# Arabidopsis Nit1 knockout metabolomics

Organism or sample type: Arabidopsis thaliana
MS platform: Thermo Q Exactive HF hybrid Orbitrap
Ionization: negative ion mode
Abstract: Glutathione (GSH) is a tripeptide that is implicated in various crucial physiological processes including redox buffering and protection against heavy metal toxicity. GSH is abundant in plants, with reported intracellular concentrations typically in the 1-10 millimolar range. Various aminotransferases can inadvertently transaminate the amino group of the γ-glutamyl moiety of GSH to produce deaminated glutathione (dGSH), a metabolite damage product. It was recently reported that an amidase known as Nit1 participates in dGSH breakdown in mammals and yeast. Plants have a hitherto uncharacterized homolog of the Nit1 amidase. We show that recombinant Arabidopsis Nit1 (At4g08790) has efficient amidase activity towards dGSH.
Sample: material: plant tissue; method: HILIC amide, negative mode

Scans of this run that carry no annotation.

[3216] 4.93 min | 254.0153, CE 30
(61.987 999)

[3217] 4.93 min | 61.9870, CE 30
(61.987 999)

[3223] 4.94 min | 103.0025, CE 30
(59.013 999);(103.002 69)

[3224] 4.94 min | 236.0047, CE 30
(61.987 999);(142.998 101)

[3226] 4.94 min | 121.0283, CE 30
(121.028 999)

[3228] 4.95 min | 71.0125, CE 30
(71.013 999);(53.002 107);(68.997 36)

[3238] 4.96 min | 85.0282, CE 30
(55.018 999);(57.033 520);(85.028 310);(81.736 135);(74.819 116);(53.474 111)

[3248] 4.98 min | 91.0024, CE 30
(71.391 999);(68.708 912);(72.138 830);(61.769 820);(72.353 793)

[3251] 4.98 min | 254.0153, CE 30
(61.987 999)

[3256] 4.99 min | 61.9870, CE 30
(61.987 999)

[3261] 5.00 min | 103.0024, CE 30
(59.013 999);(103.003 69)

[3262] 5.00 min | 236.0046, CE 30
(61.987 999);(142.998 106)

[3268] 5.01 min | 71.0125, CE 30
(71.013 999);(53.002 102);(68.997 36)

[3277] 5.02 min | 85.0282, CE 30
(57.033 999);(55.018 808);(85.028 282)

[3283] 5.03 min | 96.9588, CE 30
(96.959 999);(79.956 60);(78.958 23)

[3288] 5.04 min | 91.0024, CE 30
(70.577 999);(80.515 897)

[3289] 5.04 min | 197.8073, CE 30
(197.807 999);(162.838 813);(160.841 309)

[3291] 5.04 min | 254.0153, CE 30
(61.987 999)

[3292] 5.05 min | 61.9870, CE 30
(61.987 999)

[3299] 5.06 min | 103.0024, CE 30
(59.013 999);(103.002 53)

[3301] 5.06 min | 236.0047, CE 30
(61.987 999);(142.998 106)

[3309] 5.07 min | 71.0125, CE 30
(71.013 999);(53.002 111);(68.997 41)

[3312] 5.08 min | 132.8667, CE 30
(132.867 999);(72.992 15);(115.003 14);(75.007 9);(71.013 7);(131.148 6);(87.090 6)

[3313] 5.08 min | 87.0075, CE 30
(87.008 999);(72.992 55);(67.252 36);(59.012 35);(57.238 34)

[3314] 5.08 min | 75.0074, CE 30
(75.007 999);(56.792 104);(55.570 91);(55.825 84)

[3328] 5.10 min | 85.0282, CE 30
(55.018 999);(85.028 788);(57.033 289);(67.422 237);(79.321 190);(62.683 185);(72.682 185);(53.399 178);(72.544 173)

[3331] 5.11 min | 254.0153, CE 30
(61.987 999)

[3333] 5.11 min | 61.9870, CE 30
(61.987 999)

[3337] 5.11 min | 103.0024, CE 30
(59.013 999);(103.002 54)

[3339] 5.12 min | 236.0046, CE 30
(61.987 999);(142.998 104)
